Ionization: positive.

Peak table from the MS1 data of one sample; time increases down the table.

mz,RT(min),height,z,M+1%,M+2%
741.870,17.17,3.0e1,-,-,-
491.421,17.17,2.8e1,-,-,-
645.589,17.17,7.2e1,-,-,-
575.506,17.17,7.0e1,-,-,-
520.477,17.17,6.9e1,-,-,-
510.488,17.17,6.7e1,-,-,-
625.621,17.17,4.8e1,-,-,-
732.731,17.17,4.4e1,-,-,-
146.979,17.17,4.4e1,-,-,-
304.969,17.17,2.8e1,-,-,-
543.448,17.17,2.8e1,-,-,-
628.555,17.18,7.2e1,-,-,-
627.545,17.18,5.7e1,-,-,-
569.567,17.18,4.7e1,-,-,-
598.615,17.18,4.0e1,-,-,-
938.749,17.18,2.2e1,-,-,-
476.414,17.18,2.1e1,-,-,-
661.608,17.19,7.2e1,-,-,-
532.461,17.19,6.3e1,-,-,-
468.440,17.19,3.0e1,-,-,-
748.720,17.19,3.0e1,-,-,-
419.311,17.19,2.7e1,-,-,-
357.255,17.19,2.2e1,-,-,-
701.385,17.20,6.1e1,-,-,-
573.498,17.20,5.4e1,-,-,-
569.559,17.20,5.4e1,-,-,-
841.768,17.20,1.9e1,-,-,-
597.596,17.21,5.3e1,-,-,-
544.481,17.21,4.9e1,-,-,-
528.534,17.21,3.8e1,-,-,-
575.398,17.21,3.7e1,-,-,-
102.088,17.21,3.1e1,-,-,-
666.805,17.21,3.0e1,-,-,-
798.760,17.21,2.0e1,-,-,-
721.557,17.22,6.7e1,-,-,-
512.502,17.22,6.6e1,-,-,-
570.572,17.22,6.2e1,-,-,-
777.520,17.22,5.9e1,1,55,-
634.860,17.22,5.7e1,-,-,-
737.530,17.22,5.2e1,-,-,-
731.474,17.22,5.2e1,-,-,-
583.588,17.22,5.1e1,-,-,-
1006.726,17.22,3.0e1,-,-,-
707.468,17.22,2.8e1,-,-,-
642.576,17.23,7.5e1,-,-,-
702.840,17.23,6.8e1,-,-,-
496.472,17.23,6.2e1,-,-,-
1083.761,17.23,4.7e1,1,77,-
400.313,17.23,3.2e1,-,-,-
490.428,17.23,2.1e1,-,-,-
522.495,17.23,7.6e1,-,-,-
753.401,17.23,7.2e1,1,51,-
722.537,17.23,6.4e1,-,-,-
770.818,17.23,5.8e1,-,-,-
518.463,17.23,4.3e1,-,-,-
605.892,17.23,4.1e1,-,-,-
733.705,17.23,4.0e1,-,-,-
683.607,17.23,4.0e1,-,-,-
401.936,17.23,3.8e1,-,-,-
495.460,17.23,2.1e1,-,-,-
102.126,17.23,1.8e1,-,-,-
673.616,17.24,6.8e1,-,-,-
702.858,17.24,6.2e1,-,-,-
684.614,17.24,5.9e1,-,-,-
532.477,17.24,4.8e1,-,-,-
338.337,17.25,7.7e1,-,-,-
603.535,17.25,7.6e1,-,-,-
649.617,17.25,7.0e1,-,-,-
716.677,17.25,6.8e1,-,-,-
625.628,17.25,5.6e1,-,-,-
498.494,17.25,5.4e1,-,-,-
728.708,17.25,5.0e1,-,-,-
556.570,17.25,3.9e1,-,-,-
393.285,17.25,3.6e1,-,-,-
679.670,17.25,3.5e1,-,-,-
549.500,17.26,6.5e1,-,-,-
712.643,17.26,4.6e1,-,-,-
589.530,17.27,7.4e1,-,-,-
520.473,17.27,6.3e1,-,-,-
469.915,17.27,5.2e1,-,-,-
667.586,17.27,4.2e1,-,-,-
722.718,17.27,4.1e1,-,-,-
531.390,17.28,7.8e1,-,-,-
730.687,17.28,5.8e1,-,-,-
691.669,17.28,5.2e1,-,-,-
770.830,17.28,5.2e1,-,-,-
452.407,17.28,2.6e1,-,-,-
385.285,17.28,2.5e1,-,-,-
493.444,17.28,2.5e1,-,-,-
481.434,17.28,2.1e1,-,-,-
454.425,17.28,2.0e1,-,-,-
326.872,17.28,2.8e1,-,-,-
566.882,17.29,7.7e1,-,-,-
532.460,17.29,6.5e1,-,-,-
669.592,17.29,5.6e1,-,-,-
726.664,17.29,4.4e1,-,-,-
509.475,17.29,4.1e1,-,-,-
673.855,17.29,3.1e1,-,-,-
773.793,17.29,2.6e1,-,-,-
170.091,17.29,1.7e1,-,-,-
629.559,17.30,6.7e1,-,-,-
586.510,17.30,5.5e1,-,-,-
736.718,17.30,3.4e1,-,-,-
462.389,17.30,2.2e1,-,-,-
378.327,17.30,1.8e1,-,-,-
627.549,17.31,6.8e1,-,-,-
401.929,17.31,4.1e1,-,-,-
401.285,17.31,1.9e1,-,-,-
698.204,17.31,1.8e1,-,-,-
704.686,17.32,6.7e1,-,-,-
677.660,17.32,6.3e1,-,-,-
535.485,17.32,6.0e1,-,-,-
525.502,17.32,5.3e1,-,-,-
556.565,17.32,5.0e1,-,-,-
870.754,17.32,3.5e1,-,-,-
466.430,17.32,3.1e1,-,-,-
909.754,17.32,2.2e1,-,-,-
563.520,17.33,7.7e1,-,-,-
553.538,17.33,7.3e1,-,-,-
601.528,17.33,6.8e1,-,-,-
720.687,17.33,6.1e1,-,-,-
714.660,17.33,5.6e1,-,-,-
523.484,17.33,4.9e1,-,-,-
712.658,17.33,4.5e1,-,-,-
533.461,17.33,4.4e1,-,-,-
519.448,17.33,3.5e1,-,-,-
597.492,17.33,2.7e1,-,-,-
938.749,17.33,2.7e1,-,-,-
764.777,17.33,1.7e1,-,-,-
670.604,17.34,6.9e1,-,-,-
541.525,17.34,4.4e1,-,-,-
717.667,17.34,4.3e1,-,-,-
709.511,17.34,4.0e1,-,-,-
673.866,17.34,3.3e1,-,-,-
186.146,17.34,2.8e1,-,-,-
834.724,17.34,1.9e1,-,-,-
217.098,17.34,1.7e1,-,-,-
615.533,17.34,6.7e1,-,-,-
533.468,17.34,4.9e1,-,-,-
506.454,17.34,4.6e1,-,-,-
464.406,17.34,2.2e1,-,-,-
600.535,17.35,7.3e1,-,-,-
706.689,17.35,7.0e1,-,-,-
657.589,17.35,6.9e1,-,-,-
597.584,17.35,6.7e1,-,-,-
508.475,17.35,6.1e1,-,-,-
573.499,17.35,4.6e1,-,-,-
539.519,17.36,6.4e1,-,-,-
734.745,17.36,6.3e1,-,-,-
605.887,17.36,3.9e1,-,-,-
146.983,17.36,3.5e1,-,-,-
485.477,17.36,1.4e1,-,-,-
700.652,17.37,6.2e1,-,-,-
572.501,17.37,5.6e1,-,-,-
699.634,17.37,5.6e1,-,-,-
559.476,17.37,4.3e1,-,-,-
667.685,17.37,4.1e1,-,-,-
464.419,17.37,2.4e1,-,-,-
498.485,17.38,5.2e1,-,-,-
129.985,17.38,5.1e1,-,-,-
691.678,17.38,4.3e1,-,-,-
653.549,17.38,4.0e1,-,-,-
537.899,17.38,3.3e1,-,-,-
809.856,17.38,3.0e1,-,-,-
555.433,17.38,2.5e1,-,-,-
583.874,17.38,1.4e1,-,-,-
704.677,17.39,7.6e1,-,-,-
587.513,17.39,4.9e1,-,-,-
470.464,17.39,3.2e1,-,-,-
746.706,17.39,4.7e1,-,-,-
542.541,17.39,4.5e1,-,-,-
530.821,17.39,2.5e1,-,-,-
974.797,17.39,2.4e1,-,-,-
686.433,17.40,6.8e1,-,-,-
643.570,17.40,6.1e1,-,-,-
506.461,17.40,5.1e1,-,-,-
558.489,17.40,4.9e1,-,-,-
541.534,17.40,4.6e1,-,-,-
681.676,17.40,3.3e1,-,-,-
478.424,17.40,2.7e1,-,-,-
499.494,17.40,2.2e1,-,-,-
476.401,17.40,1.9e1,-,-,-
611.601,17.41,7.6e1,-,-,-
671.591,17.41,5.8e1,-,-,-
720.709,17.41,5.5e1,-,-,-
906.787,17.41,3.4e1,-,-,-
393.290,17.41,3.1e1,-,-,-
513.506,17.41,3.0e1,-,-,-
877.828,17.41,2.4e1,-,-,-
467.416,17.41,2.1e1,-,-,-
414.263,17.41,1.4e1,-,-,-
510.490,17.42,7.3e1,-,-,-
627.537,17.42,5.5e1,-,-,-
744.695,17.42,4.0e1,-,-,-
784.731,17.42,3.1e1,-,-,-
326.873,17.42,3.0e1,-,-,-
505.443,17.42,2.5e1,-,-,-
651.628,17.43,7.6e1,-,-,-
597.596,17.43,7.0e1,-,-,-
716.671,17.43,5.4e1,-,-,-
613.519,17.43,4.5e1,-,-,-
514.514,17.43,3.8e1,-,-,-
482.456,17.43,3.7e1,-,-,-
355.275,17.43,3.4e1,-,-,-
777.542,17.43,3.1e1,-,-,-
357.246,17.43,1.8e1,-,-,-
689.650,17.44,5.5e1,-,-,-
555.560,17.44,5.4e1,-,-,-
697.616,17.44,4.1e1,-,-,-
530.457,17.44,3.6e1,-,-,-
767.727,17.44,2.0e1,-,-,-
542.449,17.44,1.8e1,-,-,-
700.641,17.45,6.9e1,-,-,-
673.616,17.45,6.8e1,-,-,-
728.683,17.45,5.8e1,-,-,-
544.476,17.45,4.7e1,-,-,-
708.499,17.45,4.7e1,-,-,-
599.512,17.45,4.7e1,-,-,-
425.352,17.45,3.8e1,-,-,-
751.741,17.45,2.1e1,-,-,-
458.452,17.45,1.5e1,-,-,-
508.471,17.45,6.3e1,-,-,-
587.505,17.45,5.6e1,-,-,-
703.672,17.45,5.4e1,-,-,-
694.700,17.45,4.5e1,-,-,-
497.466,17.45,3.1e1,-,-,-
468.449,17.45,2.7e1,-,-,-
584.588,17.46,5.8e1,-,-,-
484.474,17.46,4.7e1,-,-,-
527.516,17.46,4.1e1,-,-,-
695.685,17.46,3.8e1,-,-,-
533.461,17.46,3.4e1,-,-,-
103.957,17.46,2.3e1,-,-,-
136.018,17.46,1.9e1,-,-,-
702.677,17.47,5.8e1,-,-,-
506.453,17.47,5.3e1,-,-,-
744.715,17.47,5.0e1,-,-,-
528.536,17.47,4.3e1,-,-,-
521.472,17.47,3.8e1,-,-,-
537.889,17.47,3.7e1,-,-,-
570.468,17.47,3.2e1,-,-,-
497.480,17.47,3.0e1,-,-,-
742.690,17.47,3.0e1,-,-,-
586.512,17.48,6.9e1,-,-,-
675.643,17.48,5.8e1,-,-,-
556.566,17.48,4.6e1,-,-,-
528.544,17.48,4.4e1,-,-,-
605.882,17.48,3.9e1,-,-,-
762.655,17.48,1.7e1,-,-,-
485.349,17.48,1.4e1,-,-,-
677.649,17.49,7.5e1,-,-,-
551.514,17.49,7.4e1,-,-,-
589.531,17.49,7.1e1,-,-,-
512.500,17.49,6.3e1,-,-,-
549.497,17.49,6.3e1,-,-,-
561.497,17.49,5.6e1,-,-,-
573.491,17.49,5.4e1,-,-,-
691.668,17.49,5.0e1,-,-,-
699.620,17.49,4.9e1,-,-,-
712.651,17.49,4.9e1,-,-,-
450.386,17.49,2.0e1,-,-,-
1013.797,17.49,2.0e1,-,-,-
671.610,17.50,5.7e1,-,-,-
685.615,17.50,5.2e1,-,-,-
756.718,17.50,3.1e1,-,-,-
673.883,17.50,3.1e1,-,-,-
974.803,17.50,2.1e1,-,-,-
452.400,17.50,1.8e1,-,-,-
700.632,17.50,6.5e1,-,-,-
657.585,17.50,6.2e1,-,-,-
586.522,17.50,6.0e1,-,-,-
732.709,17.50,5.5e1,-,-,-
583.590,17.50,5.4e1,-,-,-
516.428,17.50,3.3e1,-,-,-
870.765,17.50,3.2e1,-,-,-
749.713,17.50,2.6e1,-,-,-
527.402,17.50,1.6e1,-,-,-
619.580,17.51,7.6e1,-,-,-
673.616,17.51,7.1e1,-,-,-
510.490,17.51,6.8e1,-,-,-
714.660,17.51,5.1e1,-,-,-
683.600,17.51,4.5e1,-,-,-
557.459,17.51,4.5e1,-,-,-
487.361,17.51,4.4e1,-,-,-
544.468,17.51,3.6e1,-,-,-
758.719,17.51,3.0e1,-,-,-
464.417,17.51,2.5e1,-,-,-
567.871,17.51,1.2e1,-,-,-
689.637,17.52,6.9e1,-,-,-
558.480,17.52,5.5e1,-,-,-
570.579,17.52,5.4e1,-,-,-
617.568,17.53,6.8e1,-,-,-
532.464,17.53,6.7e1,-,-,-
406.325,17.53,4.6e1,-,-,-
129.984,17.53,3.7e1,-,-,-
495.460,17.53,2.8e1,-,-,-
512.507,17.54,6.3e1,-,-,-
701.639,17.54,5.5e1,-,-,-
537.500,17.54,5.2e1,-,-,-
532.471,17.54,4.9e1,-,-,-
506.463,17.54,4.1e1,-,-,-
715.646,17.54,3.2e1,-,-,-
486.489,17.54,2.1e1,-,-,-
572.505,17.55,5.4e1,-,-,-
523.476,17.55,5.3e1,-,-,-
157.082,17.55,2.4e1,-,-,-
614.547,17.56,7.0e1,-,-,-
629.561,17.56,7.0e1,-,-,-
546.485,17.56,6.4e1,-,-,-
598.617,17.56,4.2e1,-,-,-
494.465,17.56,3.6e1,-,-,-
695.599,17.56,3.6e1,-,-,-
663.455,17.56,3.4e1,-,-,-
664.445,17.56,2.4e1,-,-,-
631.575,17.56,7.4e1,-,-,-
520.473,17.56,6.1e1,-,-,-
498.490,17.56,5.4e1,-,-,-
734.758,17.56,5.3e1,-,-,-
521.477,17.56,4.4e1,-,-,-
726.674,17.56,4.1e1,-,-,-
480.442,17.56,3.6e1,-,-,-
764.739,17.56,2.4e1,-,-,-
505.441,17.56,2.3e1,-,-,-
560.508,17.57,7.2e1,-,-,-
654.577,17.57,4.8e1,-,-,-
685.620,17.57,4.4e1,-,-,-
443.331,17.57,4.4e1,-,-,-
527.533,17.57,4.2e1,-,-,-
559.482,17.57,4.0e1,-,-,-
454.415,17.57,2.2e1,-,-,-
702.649,17.58,7.5e1,-,-,-
628.569,17.58,6.7e1,-,-,-
677.648,17.58,6.3e1,-,-,-
684.631,17.58,6.0e1,-,-,-
547.480,17.58,5.9e1,-,-,-
533.473,17.58,4.1e1,-,-,-
742.699,17.58,3.8e1,-,-,-
709.645,17.59,3.9e1,-,-,-
544.477,17.59,3.5e1,-,-,-
686.418,17.59,3.4e1,-,-,-
507.445,17.59,2.7e1,-,-,-
385.287,17.59,2.1e1,-,-,-
527.416,17.59,1.9e1,-,-,-
467.433,17.59,1.7e1,-,-,-
186.144,17.60,3.6e1,-,-,-
530.824,17.60,3.0e1,-,-,-
555.440,17.60,2.1e1,-,-,-
561.490,17.61,5.3e1,-,-,-
129.988,17.61,4.7e1,-,-,-
560.494,17.61,5.3e1,-,-,-
611.622,17.61,4.8e1,-,-,-
545.466,17.61,3.8e1,-,-,-
597.497,17.61,2.3e1,-,-,-
503.429,17.61,1.7e1,-,-,-
520.466,17.62,4.9e1,-,-,-
401.932,17.62,4.5e1,-,-,-
712.645,17.62,4.1e1,-,-,-
326.872,17.62,3.3e1,-,-,-
725.665,17.62,2.6e1,-,-,-
761.736,17.62,2.5e1,-,-,-
447.894,17.62,2.3e1,-,-,-
462.841,17.62,2.3e1,-,-,-
688.655,17.63,6.4e1,-,-,-
577.524,17.63,6.2e1,-,-,-
710.636,17.63,5.3e1,-,-,-
611.507,17.63,3.9e1,-,-,-
876.771,17.63,1.8e1,-,-,-
470.455,17.64,2.0e1,-,-,-
1246.722,17.65,7.2e1,-,-,-
146.977,17.65,6.5e1,-,-,-
469.912,17.65,6.2e1,-,-,-
605.894,17.65,5.0e1,-,-,-
523.484,17.65,4.0e1,-,-,-
530.834,17.65,3.4e1,-,-,-
599.600,17.65,1.9e1,-,-,-
501.389,17.65,1.8e1,-,-,-
643.561,17.66,6.2e1,-,-,-
537.895,17.66,4.8e1,-,-,-
732.717,17.66,4.7e1,-,-,-
703.663,17.66,4.6e1,-,-,-
1382.692,17.66,3.8e1,-,-,-
1013.812,17.66,3.8e1,-,-,-
1081.782,17.66,2.6e1,-,-,-
598.826,17.66,1.8e1,-,-,-
764.499,17.66,1.8e1,-,-,-
1084.746,17.66,1.4e1,-,-,-
591.549,17.66,6.1e1,-,-,-
705.682,17.66,4.6e1,-,-,-
556.556,17.66,4.6e1,-,-,-
707.680,17.66,4.4e1,-,-,-
696.646,17.66,4.4e1,-,-,-
1006.723,17.66,4.2e1,-,-,-
1450.711,17.66,3.4e1,-,-,-
1518.684,17.66,2.6e1,-,-,-
1217.764,17.66,2.3e1,-,-,-
804.791,17.66,2.2e1,-,-,-
617.564,17.67,7.4e1,-,-,-
663.625,17.67,6.5e1,-,-,-
802.767,17.67,6.4e1,-,-,-
741.856,17.67,5.4e1,-,-,-
